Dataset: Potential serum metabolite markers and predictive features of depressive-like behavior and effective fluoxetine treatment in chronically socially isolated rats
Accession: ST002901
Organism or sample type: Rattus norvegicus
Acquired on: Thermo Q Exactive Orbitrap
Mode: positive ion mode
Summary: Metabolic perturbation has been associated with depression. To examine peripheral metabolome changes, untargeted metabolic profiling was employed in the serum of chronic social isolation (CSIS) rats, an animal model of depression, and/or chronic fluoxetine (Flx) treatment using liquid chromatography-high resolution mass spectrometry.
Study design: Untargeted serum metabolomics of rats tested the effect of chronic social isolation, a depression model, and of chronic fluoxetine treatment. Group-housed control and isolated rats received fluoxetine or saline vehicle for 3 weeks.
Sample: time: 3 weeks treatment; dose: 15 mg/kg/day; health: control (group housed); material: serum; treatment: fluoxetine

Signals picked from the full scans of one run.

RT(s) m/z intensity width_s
1232 147.1683 2.0e4 186
1232 372.3181 1.8e4 333
1232 181.1220 1.8e4 149
1235 132.1017 7.1e5 33
1235 134.0632 3.6e4 342
1235 288.9211 3.0e4 83
1235 174.1122 2.3e4 93
1235 134.0810 2.1e4 126
1235 294.9381 2.1e4 53
1239 164.1068 2.3e4 186
1249 181.0282 5.9e5 53
1252 88.0756 1.3e6 30
1252 163.1326 2.3e4 96
1252 188.1754 2.0e4 23
1259 83.0804 3.2e4 66
1262 132.1017 5.9e5 20
1262 139.0177 2.9e5 20
1262 218.1609 3.4e4 13
1265 141.1132 2.6e5 27
1265 124.0585 5.4e4 542
1265 100.0791 2.8e4 40
1265 148.9351 2.1e4 50
1269 81.0474 2.6e4 33
1272 83.0803 3.8e4 17
1272 123.0913 2.9e4 30
1272 146.1173 2.2e4 113
1272 242.9249 2.1e4 103
1272 165.1020 2.1e4 123
1272 380.2549 2.0e4 90
1275 90.0549 5.7e5 63
1275 153.0908 2.0e4 196
1275 187.1261 2.0e4 283
1275 632.8154 1.9e4 53
1275 300.2010 1.9e4 86
1279 165.0100 1.9e4 329
1282 132.1017 6.5e5 63
1282 114.0661 4.1e5 50
1282 120.0654 1.1e5 226
1282 83.0515 5.6e4 30
1285 132.0030 3.3e4 176
1285 392.2865 1.9e4 243
1285 191.1539 1.8e4 20
1288 74.0600 4.6e5 50
1288 60.0446 2.6e5 40
1288 158.0962 8.7e4 684
1288 97.0395 7.7e4 626
1288 83.0803 4.0e4 26
1288 90.1042 2.4e4 13
1288 222.1484 2.2e4 80
1288 152.0358 2.0e4 113
1292 130.1589 8.5e5 119
1292 141.1133 2.6e5 16
1292 61.0286 2.0e5 76
1292 355.1539 1.7e5 26
1292 101.0610 2.2e4 60
1292 153.1020 2.2e4 319
1292 182.1385 1.8e4 136
1295 88.0756 1.4e6 80
1295 104.1069 1.4e6 66
1295 144.9820 8.4e5 50
1295 123.0551 7.8e5 103
1295 84.0573 4.3e5 50
1295 114.0912 3.3e5 50
1295 151.0963 3.0e5 495
1295 102.0912 1.9e5 236
1295 168.1228 1.8e5 518
1295 122.0790 7.1e4 611
1295 171.1377 6.5e4 249
1295 232.1117 5.5e4 515
1295 77.0700 4.6e4 522
1295 230.2112 3.9e4 60
1295 167.0449 2.8e4 66
1295 225.1957 2.6e4 130
1295 89.0595 2.2e4 346
1295 164.0667 2.0e4 53
1295 294.9383 1.8e4 67
1295 148.0754 1.8e4 83
1295 166.1072 1.8e4 93
1298 74.0600 4.7e5 83
1312 141.1133 2.2e5 17
1312 83.0686 5.1e4 56
1312 74.0985 2.1e4 30
1315 114.0660 3.7e5 27
1318 90.0549 4.5e5 20
1318 83.0522 5.4e4 66
1318 208.1328 1.9e4 452
1332 174.1347 3.6e5 17
1332 157.1082 2.1e4 17
1335 114.0912 3.3e5 80
1335 130.0861 3.3e5 40
1335 82.0480 1.9e5 156
1338 118.0861 1.1e6 53
1338 144.9820 7.6e5 50
1338 90.0548 5.0e5 40
1338 256.1750 2.5e4 80
1338 166.1072 1.9e4 113
1342 116.0705 5.7e5 117
1342 84.0573 3.5e5 37
1342 102.0548 2.7e5 116
1342 141.1132 2.4e5 33
1342 135.0026 1.3e5 293
1342 89.0790 7.6e4 542
1342 83.0402 3.2e4 36
1342 168.0652 2.6e4 66
1342 134.0711 2.2e4 220
1342 166.1224 2.1e4 310
1342 123.0913 2.1e4 40
1342 276.1951 1.9e4 50
1342 140.0013 1.8e4 93
1345 320.2172 9.4e4 17
1358 123.0913 2.0e4 37
1358 242.9249 1.9e4 110
1365 251.1594 3.5e4 43
1372 88.0756 1.4e6 17
1372 104.1068 1.2e6 53
1372 141.1133 2.5e5 27
1372 101.0610 2.2e4 23
1372 165.0958 2.0e4 173
1375 144.9820 7.1e5 30
1375 90.0548 4.7e5 33
1375 84.0573 3.8e5 23
1375 130.0861 3.1e5 133
1375 61.0286 1.9e5 60
1375 391.2835 5.7e4 549
1375 189.0730 4.6e4 183
1375 388.3413 3.5e4 242
1375 238.0268 2.1e4 123
1375 193.1431 2.0e4 70
1375 188.1279 1.8e4 269
1378 123.0551 7.3e5 163
1378 60.0558 2.8e5 63
1378 393.2967 8.5e4 462
1378 371.3147 6.0e4 472
1378 304.1745 2.1e4 475
1378 132.9870 2.1e4 280
1378 164.9298 1.8e4 123
1382 83.0808 4.1e4 63
1382 152.0997 2.4e4 100
1392 75.0916 1.8e5 27
1395 83.0686 3.6e4 83
1395 108.0573 1.8e4 90
1398 123.0912 2.0e4 20
1401 165.1119 2.5e4 193
1401 196.1176 2.0e4 90
1405 104.1068 1.4e6 37
1405 88.0756 1.4e6 17
1405 84.0806 9.0e5 110
1405 130.1589 8.0e5 123
1405 144.9820 7.7e5 30
1405 74.0600 4.3e5 23
1405 90.0548 4.2e5 20
1405 84.0573 3.8e5 47
1405 141.1133 2.5e5 27
1405 102.0548 2.5e5 53
1405 96.0442 2.4e5 548
1405 88.1119 1.9e5 602
1405 152.0703 6.1e4 562
1405 226.1644 2.8e4 153
1405 222.1485 1.9e4 230
1405 101.0610 1.8e4 33
1405 167.1064 1.8e4 133
1408 81.0472 3.4e4 27
1408 100.0789 3.1e4 110
1408 174.0815 2.2e4 133
1415 167.9983 2.3e4 67
1415 196.0037 2.1e4 307
1421 104.1069 1.1e6 17
1421 102.0548 2.5e5 60
1421 294.2269 3.9e4 485
1421 83.0756 1.9e4 83
1431 114.0912 3.2e5 43
1435 116.0705 4.9e5 217
1435 124.0392 2.0e5 268
1438 88.0756 1.3e6 27
1438 72.0807 1.7e5 40
1438 270.9770 2.6e4 183
1438 236.1639 2.2e4 53
1441 84.0806 9.0e5 46
1441 90.0548 4.3e5 43
1441 84.0573 3.5e5 27
1441 141.1132 2.6e5 30
1441 61.0286 1.7e5 30
1441 189.0462 2.1e4 110
1445 104.1068 1.4e6 30
1445 132.1017 4.9e5 27
1445 81.0422 2.8e4 50
1445 294.9383 1.9e4 23
1451 88.0756 1.3e6 27
1451 130.1589 7.6e5 140
1451 74.0600 3.9e5 37
1451 114.0661 3.2e5 77
1451 125.0151 2.5e5 73
1451 75.0997 1.4e5 64
1451 83.0804 3.2e4 57
1451 115.0945 2.6e4 492
1451 123.0907 2.1e4 47
1451 182.1385 1.8e4 144
1455 141.1133 2.4e5 50
1455 190.9791 1.7e5 33
1455 208.9904 2.4e4 23
1458 204.9947 4.9e4 33
1458 83.0390 2.1e4 60
1461 194.9749 6.2e4 33
1461 206.9916 3.7e4 33
1468 100.0798 2.8e4 43
1471 72.0808 1.6e5 77
1475 88.0756 1.3e6 127
1475 144.9820 9.8e5 77
1475 84.0806 8.3e5 97
1475 74.0600 3.8e5 50
1475 102.0548 2.2e5 77
1475 83.0518 6.9e4 44
1475 83.0803 3.6e4 37
1475 101.0610 2.2e4 87
1478 60.0559 2.2e5 20
1485 104.1069 1.0e6 27
1492 90.0548 3.6e5 74
1492 114.0912 2.8e5 34
1492 125.0151 2.4e5 17
1492 123.0824 4.0e4 20
1492 209.9458 3.7e4 180
1492 123.0913 1.8e4 64
1495 64.0159 7.2e5 57
1495 132.1017 5.0e5 40
1495 76.0393 7.1e4 211
1495 83.0685 4.8e4 40
1502 104.1068 1.1e6 17
1502 130.0861 2.9e5 67
1505 82.0480 2.2e5 40
1508 105.0423 5.5e5 17
1512 133.0630 1.9e4 47
1515 83.0401 3.9e4 27
1522 118.0861 8.3e5 33
1522 132.1017 5.4e5 54
1525 84.0573 3.9e5 10
1525 141.1132 1.9e5 40
1525 83.0689 7.3e4 23
1525 83.0802 4.2e4 60
1528 100.0790 3.1e4 70
1528 121.0395 1.8e4 27
1535 104.1068 1.4e6 33
1535 83.0812 4.5e4 43
1545 104.1068 1.1e6 13
1545 118.0861 8.5e5 13
1545 64.0159 6.9e5 23
1548 123.0551 4.6e5 13
1548 88.0392 3.1e5 13
1548 83.0668 5.3e4 57
1555 82.0480 2.7e5 20
1565 88.0391 3.3e5 20
1569 104.1068 1.3e6 33
1569 84.0806 7.0e5 87
1569 83.0714 2.6e4 33
1569 133.0631 2.6e4 33
1572 68.0495 1.9e4 131
1575 118.0861 9.0e5 27
1575 83.0576 4.6e5 43
1575 74.0600 2.3e5 100
1575 83.0519 8.5e4 50
1579 123.0551 4.8e5 134
1579 82.0480 2.9e5 17
1579 114.0661 2.4e5 154
1579 125.0150 1.5e5 64
1579 72.0808 1.4e5 47
1582 64.0159 7.8e5 30
1582 105.0422 7.7e5 37
1582 132.1017 6.1e5 44
1582 84.0573 5.5e5 47
1582 67.0417 2.0e5 54
1582 133.0632 2.4e4 37
1582 139.1227 2.2e4 37
1585 80.0325 1.8e4 47
1589 64.0160 5.9e5 23
1592 104.1068 1.4e6 14
1595 83.0400 4.5e4 40
1599 228.0071 2.1e4 218
1602 121.0394 1.8e4 168
1605 104.1068 1.5e6 13
1609 64.0159 7.1e5 54
1612 88.0392 3.8e5 47
1615 96.0572 2.5e4 30
1619 84.0576 5.7e5 24
1619 60.0446 4.8e5 44
1619 83.0684 1.2e5 14
1619 240.1054 2.2e4 17
1619 112.0392 1.9e4 161
1619 97.0633 1.8e4 131
1622 105.0423 6.3e5 17
1622 146.9801 5.2e5 264
1622 67.0417 2.0e5 30
1622 226.0117 3.5e4 405
1622 157.0057 3.4e4 141
1626 123.0853 8.4e5 40
1626 81.0427 5.6e4 131
1626 344.2272 1.8e4 114
1629 61.0286 8.4e4 124
1629 165.9253 4.3e4 137
1629 100.0787 4.2e4 30
1629 133.0632 3.7e4 33
1629 166.0861 3.7e4 77
1629 238.1114 1.9e4 23
1629 122.0598 1.8e4 104
1629 187.1261 1.8e4 171
1632 100.0720 4.5e4 100
1632 141.1020 2.8e4 64
1635 83.0806 5.4e4 40
1635 240.1055 1.8e4 64
1639 94.0651 2.1e4 67
1639 392.2866 1.8e4 40
1642 84.0573 5.8e5 30
1642 90.0548 4.3e5 110
1642 88.0392 4.2e5 10
1646 104.1069 1.4e6 40
1646 118.0861 1.1e6 74
1646 132.1017 7.7e5 54
1646 83.0578 5.9e5 40
1646 108.0680 3.5e5 255
1646 127.0726 1.8e4 244
1649 64.0160 5.6e5 20
1649 180.0216 8.0e4 299
1649 148.9932 6.5e4 169
1649 192.9442 2.6e4 154
1649 80.0326 1.8e4 47
1652 132.0806 1.8e4 17
1656 60.0446 7.4e5 43
1656 105.0422 5.5e5 23
1656 88.0392 5.1e5 53
1656 83.0634 4.7e5 20
1656 91.0583 2.0e4 94
1659 84.0573 7.4e5 54
1659 81.0484 2.2e4 30
1666 64.0160 4.4e5 17
1669 105.1102 8.5e4 125
1669 124.0886 6.1e4 20
1669 133.0632 2.7e4 27
1672 120.0555 1.2e5 357
1672 84.0658 8.1e4 24
1672 96.0573 2.9e4 171
1676 84.0573 7.2e5 44
1676 132.1018 7.2e5 50
1676 67.0417 2.2e5 81
1676 72.0808 1.7e5 124
1676 74.0600 1.3e5 57
1676 106.0524 4.8e4 214
1676 810.5970 2.7e4 57
1679 60.0446 9.5e5 27
1679 136.9998 1.8e4 30
1682 83.0812 5.2e4 34
1682 105.9533 1.9e4 200
1686 124.0886 4.2e4 30
1686 760.5799 1.8e4 116
1692 118.0861 9.4e5 30
1692 83.0525 9.6e4 74
1692 83.0803 8.1e4 17
1696 60.0446 1.1e6 13
1696 83.0578 7.9e5 50
1696 116.0705 5.6e5 206
1702 83.0463 4.9e4 47
1702 106.0525 4.7e4 88
1702 111.0201 2.7e4 64
1706 109.5214 3.7e4 58
1706 144.9848 2.3e4 61
1709 110.0199 3.1e5 115
1709 83.0688 1.4e5 17
1709 201.9906 4.6e4 50
1709 174.9531 2.6e4 92
1713 84.0806 8.1e5 84
1713 132.1017 7.0e5 107
1713 102.0912 2.2e5 380
1713 213.9825 1.2e5 103
1713 232.9116 2.2e4 105
1716 130.0861 3.9e5 203
1716 199.9749 3.4e4 78
1719 61.0398 1.1e6 158
1719 84.0573 9.0e5 27
1719 118.0861 8.9e5 31
1719 88.0392 5.9e5 64
1719 102.0660 2.1e5 153
1719 72.0808 1.5e5 58
1719 81.0473 5.0e4 31
1719 100.0790 3.8e4 27
1719 110.5216 3.5e4 91
1719 230.9146 2.9e4 27
1719 92.0368 2.7e4 204
1719 145.0493 2.5e4 102
1719 191.9617 2.2e4 94
1719 232.9884 2.1e4 48
1723 83.0523 1.4e5 34
1723 83.0670 1.2e5 34
1723 83.0685 1.1e5 51
1723 83.0391 8.5e4 13
1723 83.0730 4.9e4 85
1723 786.5974 2.3e4 132
1723 68.0450 1.8e4 152
1726 83.0805 9.9e4 54
1726 130.5332 2.6e4 132
1730 782.5657 2.4e4 126
1733 89.0709 3.7e4 27
1733 759.5698 2.3e4 102
1736 74.0964 5.0e5 83
